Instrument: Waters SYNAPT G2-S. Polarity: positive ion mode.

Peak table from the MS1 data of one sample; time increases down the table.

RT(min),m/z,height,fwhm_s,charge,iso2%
0.94,289.7753,5.7e2,37,-,-
0.94,827.3001,5.3e2,21,-,-
0.94,178.1434,5.2e2,42,-,-
1.03,825.1363,1.7e3,54,-,-
1.03,848.2291,1.1e3,34,-,-
1.03,804.2278,8.9e2,24,1,-
1.03,757.1214,7.7e2,42,-,-
1.03,676.0967,7.1e2,37,-,-
1.09,700.0637,2.9e3,63,-,-
1.09,782.2524,2.0e3,21,-,-
1.09,755.1266,1.3e3,54,-,-
1.09,366.1595,8.7e2,47,-,-
1.09,367.1538,8.0e2,42,-,-
1.09,408.2851,4.7e2,29,-,-
1.44,345.2031,4.2e3,33,-,-
1.52,841.2819,2.3e3,34,-,-
1.73,303.2305,5.0e3,44,-,-
1.73,807.5159,3.2e3,25,-,-
1.88,748.5368,2.8e3,38,-,-
1.88,831.4920,2.8e3,47,-,-
1.94,567.3214,5.0e3,12,-,-
1.94,393.2071,4.2e3,42,-,-
2.02,126.0220,3.0e3,30,-,-
2.02,515.3095,3.0e3,17,-,-
2.02,594.2782,2.8e3,21,-,-
2.08,721.5018,5.5e3,30,1,-
2.08,553.3107,2.1e3,25,-,-
2.08,309.2166,1.4e3,30,-,-
2.15,329.2075,1.9e3,25,-,-
2.15,660.4869,1.7e3,17,-,-
2.15,483.2739,1.5e3,16,-,-
2.15,414.2122,1.4e3,30,-,-
2.23,367.1547,3.9e3,51,-,-
2.23,389.1719,2.1e3,30,-,-
2.23,551.3382,2.1e3,38,-,-
2.23,401.2852,2.0e3,33,-,-
2.23,473.2611,1.9e3,21,-,-
2.23,485.3555,1.8e3,26,-,-
2.23,288.2884,1.8e3,33,-,-
2.23,593.2751,1.4e3,17,-,-
2.29,590.1913,6.0e3,35,1,-
2.29,564.3556,5.3e3,26,-,-
2.29,824.5475,4.8e3,56,-,-
2.29,638.3910,4.0e3,37,1,-
2.29,507.3122,2.3e3,37,-,-
2.29,536.2578,2.2e3,25,-,-
2.29,268.1466,1.9e3,21,-,-
2.29,782.2455,1.8e3,77,-,-
2.29,679.4348,1.6e3,26,-,-
2.29,237.1334,1.6e3,25,-,-
2.29,445.3113,1.6e3,26,-,-
2.29,789.2047,1.6e3,35,-,-
2.29,523.3019,1.2e3,26,-,-
2.29,361.2762,1.2e3,17,-,-
2.37,652.4078,4.5e3,21,-,-
2.37,608.3808,4.2e3,26,-,-
2.37,813.4921,4.1e3,42,1,-
2.37,574.2167,3.5e3,22,-,-
2.37,770.4723,2.5e3,33,-,-
2.37,696.4302,2.5e3,30,-,-
2.37,790.5486,2.3e3,42,-,-
2.37,433.2545,2.2e3,30,-,-
2.37,812.5126,2.0e3,47,-,-
2.37,691.1379,2.0e3,119,-,-
2.37,762.5850,1.7e3,38,-,-
2.37,740.5149,1.7e3,35,-,-
2.37,704.5105,1.3e3,17,-,-
2.37,434.2342,1.1e3,26,-,-
2.43,740.4578,3.4e3,25,-,-
2.43,784.4847,3.0e3,16,-,-
2.43,770.5015,2.8e3,59,-,-
2.43,743.2130,2.3e3,35,-,-
2.43,661.1175,2.2e3,43,-,-
2.43,828.4990,2.2e3,17,-,-
2.43,720.2598,1.9e3,140,-,-
2.43,521.3045,1.9e3,47,-,-
2.43,816.4879,1.8e3,47,-,-
2.43,114.8932,1.5e3,51,-,-
2.43,538.1595,1.3e3,30,-,-
2.43,675.0973,1.1e3,26,-,-
2.43,153.1021,1.0e3,42,-,-
2.52,823.5366,5.8e3,59,-,-
2.52,285.0969,5.5e3,33,-,-
2.52,834.4963,3.1e3,35,2,-
2.52,840.1545,2.7e3,103,1,-
2.52,700.0625,2.6e3,123,-,-
2.52,381.1564,2.6e3,46,-,-
2.52,790.4713,2.5e3,35,-,-
2.52,139.9147,2.3e3,140,-,-
2.52,634.1054,2.0e3,178,-,-
2.52,812.4837,1.9e3,42,-,-
2.52,288.2154,1.7e3,33,-,-
2.52,825.2702,1.6e3,33,-,-
2.52,674.2253,1.4e3,47,-,-
2.52,326.3765,1.3e3,72,-,-
2.52,791.5401,1.3e3,38,-,-
2.52,792.4885,1.3e3,42,-,-
2.52,675.0422,1.2e3,35,-,-
2.58,848.5478,4.8e3,35,-,-
2.58,467.1668,2.0e3,145,-,-
2.58,761.4476,1.8e3,52,-,-
2.58,825.5477,1.7e3,33,-,-
2.58,800.5257,1.5e3,38,-,-
2.58,284.1131,1.4e3,42,-,-
2.58,769.5497,1.3e3,26,-,-
2.58,787.4530,1.3e3,43,-,-
2.58,503.1045,1.3e3,35,-,-
2.58,551.1856,1.2e3,47,-,-
2.58,194.0522,1.2e3,47,-,-
2.64,139.0977,4.8e3,30,-,-
2.64,472.3395,4.2e3,33,-,-
2.64,122.0713,3.2e3,25,-,-
2.64,532.2531,2.0e3,17,-,-
2.64,285.3331,1.8e3,311,-,-
2.64,755.5323,1.5e3,30,-,-
2.64,649.1147,1.3e3,21,-,-
2.64,639.1835,1.2e3,25,-,-
2.72,576.2776,3.8e3,17,-,-
2.72,785.4455,2.8e3,59,-,-
2.72,737.4547,1.8e3,21,-,-
2.72,118.0864,1.6e3,119,-,-
2.78,598.2953,6.0e3,21,-,-
2.78,619.2812,5.0e3,59,-,-
2.78,799.5221,2.8e3,30,-,-
2.78,446.3234,2.8e3,30,-,-
2.78,422.3239,2.4e3,30,-,-
2.78,723.2750,2.2e3,98,-,-
2.78,577.3671,1.9e3,42,-,-
2.78,705.2409,1.8e3,157,-,-
2.78,826.5317,1.7e3,52,-,-
2.78,738.4523,1.6e3,38,-,-
2.78,547.1848,1.3e3,51,-,-
2.87,450.3526,2.2e3,56,-,-
2.87,802.4726,2.0e3,59,-,-
2.87,371.3247,1.5e3,38,-,-
2.87,560.2394,1.3e3,17,-,-
2.93,372.3085,4.7e3,21,-,-
2.93,343.2940,1.9e3,73,-,-
2.93,470.3215,1.7e3,21,-,-
2.93,381.2485,1.6e3,43,-,-
2.93,725.2144,1.5e3,51,-,-
2.93,828.5033,1.4e3,25,-,-
3.01,226.1795,6.1e3,21,-,-
3.01,511.0974,6.1e3,148,-,-
3.01,637.1623,6.1e3,21,-,-
3.01,209.1527,5.4e3,17,-,-
3.01,197.1282,4.8e3,21,-,-
3.01,465.2830,4.4e3,54,-,-
3.01,165.1021,4.2e3,30,-,-
3.01,349.1814,3.6e3,80,-,-
3.01,370.2929,3.6e3,21,-,-
3.01,701.4037,3.1e3,25,-,-
3.01,555.1229,3.0e3,26,-,-
3.01,169.1333,2.9e3,35,-,-
3.01,451.1349,2.4e3,21,-,-
3.01,830.2252,2.3e3,119,-,-
3.01,721.1486,2.1e3,94,-,-
3.01,679.1236,2.1e3,110,-,-
3.01,495.1229,1.9e3,162,-,-
3.01,282.1183,1.9e3,25,-,-
3.01,550.6251,1.7e3,67,-,-
3.01,703.1386,1.7e3,101,-,-
3.01,322.2107,1.6e3,25,-,-
3.01,310.1997,1.5e3,72,-,-
3.01,269.2657,1.4e3,33,-,-
3.01,774.2155,1.3e3,51,-,-
3.01,747.1638,1.3e3,51,-,-
3.07,726.0936,4.2e3,64,-,-
3.07,767.0881,2.5e3,72,-,-
3.07,139.0868,2.5e3,21,-,-
3.07,457.2689,2.4e3,77,-,-
3.07,495.1602,2.0e3,93,-,-
3.07,125.0709,1.8e3,21,-,-
3.07,789.2076,1.6e3,122,-,-
3.07,157.0986,1.6e3,30,-,-
3.07,211.1456,1.3e3,51,-,-
3.07,825.1393,1.3e3,77,-,-
3.14,693.1568,4.3e3,68,1,38
3.14,742.0683,3.6e3,98,-,-
3.14,740.0721,3.2e3,54,-,-
3.14,710.1215,2.2e3,148,-,-
3.14,648.3835,2.2e3,25,-,-
3.14,769.0884,2.1e3,64,-,-
3.14,514.5315,2.0e3,273,-,-
3.14,263.0954,1.9e3,21,-,-
3.14,753.1166,1.9e3,106,-,-
3.14,352.1560,1.4e3,16,-,-
3.14,199.1472,1.1e3,17,-,-
3.22,666.1388,5.9e3,46,1,57
3.22,209.1318,5.5e3,21,-,-
3.22,650.1647,5.0e3,77,1,67
3.22,724.0965,4.6e3,59,-,-
3.22,429.2373,4.5e3,38,-,-
3.22,677.1831,3.5e3,54,-,-
3.22,518.2307,2.8e3,33,-,-
3.22,413.2637,2.8e3,21,-,-
3.22,502.2562,2.3e3,59,-,-
3.22,169.0980,2.1e3,16,-,-
3.22,561.2608,2.1e3,30,-,-
3.22,572.3665,2.0e3,35,-,-
